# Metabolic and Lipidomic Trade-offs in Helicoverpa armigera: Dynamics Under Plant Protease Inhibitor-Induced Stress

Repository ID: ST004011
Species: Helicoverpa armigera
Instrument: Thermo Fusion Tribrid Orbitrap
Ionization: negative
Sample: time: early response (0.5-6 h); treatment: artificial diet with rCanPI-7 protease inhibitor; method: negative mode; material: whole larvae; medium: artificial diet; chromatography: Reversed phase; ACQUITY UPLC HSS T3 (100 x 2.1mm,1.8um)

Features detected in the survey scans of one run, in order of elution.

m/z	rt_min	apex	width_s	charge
611.3260	2.76	4.5e4	25	-
622.3421	2.76	4.1e4	28	1
674.2245	2.76	3.4e4	23	1
622.2896	2.76	3.3e4	21	1
612.3291	2.76	3.1e4	20	1
609.3302	2.76	2.5e4	25	-
620.3380	2.76	1.7e4	21	-
658.3269	2.76	1.7e4	27	1
1001.6127	2.76	1.3e4	9	-
596.2388	2.76	1.2e4	20	-
542.2511	2.76	9.8e3	23	-
475.2823	2.79	9.2e4	27	-
768.2938	2.79	8.0e4	20	1
604.3313	2.79	5.6e4	25	1
520.3041	2.79	4.9e4	18	1
566.3142	2.79	2.5e4	18	-
742.2118	2.79	2.3e4	16	1
733.4173	2.79	1.9e4	16	1
578.3179	2.79	1.3e4	11	-
561.2573	2.79	1.2e4	20	-
407.2576	2.79	1.2e4	11	-
653.3015	2.79	9.5e3	16	-
748.2284	2.82	5.4e4	16	1
836.2810	2.82	4.5e4	14	1
543.2661	2.82	3.6e4	30	-
424.1557	2.82	3.5e4	18	1
551.2990	2.82	2.9e4	11	1
762.2770	2.82	2.7e4	23	1
611.2542	2.82	2.3e4	16	-
690.2771	2.82	2.2e4	20	1
629.3148	2.82	2.1e4	12	1
904.2686	2.82	1.9e4	16	1
670.2125	2.82	1.9e4	18	-
407.1875	2.82	1.8e4	16	-
810.1994	2.82	1.7e4	16	-
716.2805	2.82	1.7e4	27	-
784.2680	2.82	1.4e4	20	-
453.3229	2.82	1.3e4	25	1
898.2514	2.82	1.3e4	21	1
758.2650	2.82	1.3e4	16	-
738.1997	2.82	1.3e4	16	-
764.2030	2.82	1.2e4	16	-
689.2453	2.82	1.2e4	12	-
878.1861	2.82	1.2e4	16	-
852.2553	2.82	1.1e4	12	-
604.2215	2.82	9.5e3	12	-
440.1509	2.85	3.5e4	20	1
816.2165	2.85	3.1e4	16	-
395.1530	2.85	2.6e4	20	-
621.2572	2.85	2.4e4	20	1
602.2243	2.85	2.3e4	20	-
830.2643	2.85	1.9e4	20	1
884.2036	2.85	1.6e4	12	-
434.2526	2.85	1.3e4	16	-
396.1612	2.85	1.2e4	28	-
260.8735	2.85	1.1e4	34	-
470.2598	2.85	9.2e3	11	-
812.5603	2.88	4.9e4	11	1
362.2466	2.88	4.8e4	18	1
374.3274	2.88	3.4e4	14	1
381.2316	2.88	2.1e4	12	-
502.2947	2.88	1.4e4	14	-
507.3146	2.88	1.0e4	30	1
1059.6631	2.94	6.0e4	12	1
624.2922	2.94	3.1e4	14	1
1039.5982	2.94	2.9e4	16	1
578.3458	2.94	1.8e4	16	-
1195.6376	2.94	1.7e4	12	1
381.3013	2.94	1.2e4	32	-
1175.5726	2.94	1.2e4	16	-
980.6145	2.94	1.1e4	16	1
592.2917	2.94	1.0e4	14	-
890.2232	2.94	9.1e3	14	-
971.6108	2.97	8.6e4	14	1
1103.6503	2.97	5.1e4	11	1
1171.6376	2.97	3.1e4	11	1
1127.6502	2.97	2.3e4	12	1
1107.5856	2.97	2.2e4	18	1
874.2510	2.97	2.0e4	18	1
947.6117	2.97	1.9e4	16	1
654.3105	2.97	1.4e4	18	1
822.2363	2.97	1.1e4	14	-
686.2606	2.97	1.1e4	14	-
790.2854	2.97	1.1e4	16	-
530.3018	3.00	9.4e4	16	1
670.2887	3.00	5.1e4	16	1
598.2893	3.00	4.9e4	16	1
738.2762	3.00	4.1e4	18	1
692.2792	3.00	2.8e4	18	1
540.2939	3.00	1.9e4	12	-
760.2666	3.00	1.8e4	19	-
592.3030	3.00	1.7e4	14	-
942.2380	3.00	1.5e4	16	-
268.7788	3.00	1.4e4	170	-
660.2909	3.00	1.3e4	16	-
1017.6162	3.00	1.2e4	12	-
722.2978	3.00	1.1e4	14	1
896.2409	3.00	1.1e4	14	-
728.2774	3.00	1.0e4	14	-
812.2804	3.03	6.2e4	18	1
880.2677	3.03	4.0e4	18	1
734.2645	3.03	2.0e4	18	1
754.2480	3.03	1.1e4	16	-
1016.2428	3.03	1.1e4	16	-
540.3557	3.06	4.5e4	19	-
806.2635	3.06	3.2e4	18	1
666.2772	3.06	3.2e4	18	1
409.2358	3.06	1.9e4	34	-
640.3466	3.06	1.2e4	18	-
540.3695	3.06	1.2e4	16	-
870.2396	3.06	9.5e3	19	-
948.2552	3.09	1.6e4	19	1
902.6241	3.09	1.6e4	19	1
802.2519	3.09	1.4e4	18	-
828.2543	3.09	1.4e4	16	-
402.2683	3.09	1.2e4	16	-
384.9347	3.12	4.6e4	12	-
878.6239	3.12	3.8e4	11	1
452.9225	3.12	3.7e4	12	-
248.9603	3.12	3.5e4	25	-
619.4212	3.12	3.0e4	29	1
545.2750	3.12	2.9e4	14	-
310.9308	3.12	2.8e4	16	-
328.0981	3.12	2.0e4	11	-
409.2265	3.12	1.8e4	11	-
946.6108	3.12	1.8e4	11	-
1014.5982	3.12	1.4e4	11	1
299.0952	3.12	1.4e4	7	-
323.2590	3.12	9.3e3	15	-
587.2537	3.15	7.6e4	12	1
444.3329	3.15	6.3e4	13	1
316.9476	3.15	5.5e4	14	-
378.9182	3.15	4.7e4	16	-
655.2411	3.15	3.8e4	9	1
446.9056	3.15	3.0e4	14	-
509.2370	3.15	2.4e4	7	-
514.8928	3.15	2.4e4	12	-
441.2498	3.15	2.4e4	9	-
610.3361	3.15	2.3e4	27	1
639.4482	3.15	2.3e4	43	1
581.2365	3.15	2.2e4	9	1
520.9099	3.15	2.2e4	14	-
723.2286	3.15	2.1e4	9	1
394.8907	3.15	2.0e4	14	-
513.2494	3.15	2.0e4	12	-
242.9434	3.15	1.9e4	28	-
362.7141	3.15	1.8e4	34	-
767.5903	3.15	1.8e4	9	-
717.2117	3.15	1.7e4	9	-
360.7146	3.15	1.7e4	35	-
649.2241	3.15	1.6e4	7	1
860.5774	3.15	1.6e4	9	-
582.8806	3.15	1.5e4	14	-
468.2687	3.15	1.5e4	9	-
529.2806	3.15	1.5e4	13	-
791.2162	3.15	1.4e4	7	-
362.9408	3.15	1.4e4	12	-
874.5456	3.15	1.3e4	27	-
588.8973	3.15	1.3e4	11	-
577.2248	3.15	1.3e4	9	-
503.2392	3.15	1.3e4	12	-
425.2579	3.15	1.2e4	16	-
528.2141	3.15	1.2e4	12	-
442.8937	3.15	1.1e4	9	-
306.9189	3.15	1.1e4	14	-
785.1987	3.15	1.1e4	9	-
650.8679	3.15	1.0e4	11	-
468.8964	3.15	9.8e3	11	-
536.8842	3.15	9.5e3	7	-
374.9063	3.15	9.4e3	11	-
440.8887	3.15	9.3e3	21	-
445.2594	3.18	3.4e4	13	1
255.2328	3.18	3.1e4	22	-
387.2300	3.18	2.8e4	11	-
397.2593	3.18	2.5e4	11	-
383.3061	3.18	2.1e4	18	-
419.2681	3.18	1.8e4	15	-
301.1659	3.18	1.5e4	15	-
383.3099	3.18	9.4e3	15	-
838.2963	3.20	6.2e4	8	-
764.2919	3.20	5.2e4	46	1
832.2797	3.20	3.5e4	8	-
906.2837	3.20	3.1e4	6	-
704.3272	3.20	2.1e4	48	-
1065.6147	3.20	1.4e4	11	1
495.3190	3.20	1.3e4	15	-
693.2961	3.20	1.1e4	23	-
383.3031	3.20	1.1e4	15	-
446.0889	3.20	1.1e4	11	-
1197.6537	3.20	9.6e3	15	-
566.3153	3.26	8.7e4	17	-
624.3050	3.26	4.8e4	46	1
1129.6668	3.26	3.3e4	10	1
583.3366	3.26	2.4e4	37	1
718.2955	3.26	2.2e4	44	-
540.3556	3.26	1.8e4	18	-
1085.6784	3.26	1.4e4	13	1
618.3073	3.26	1.4e4	35	-
712.2771	3.26	1.3e4	34	-
686.3064	3.26	1.1e4	43	-
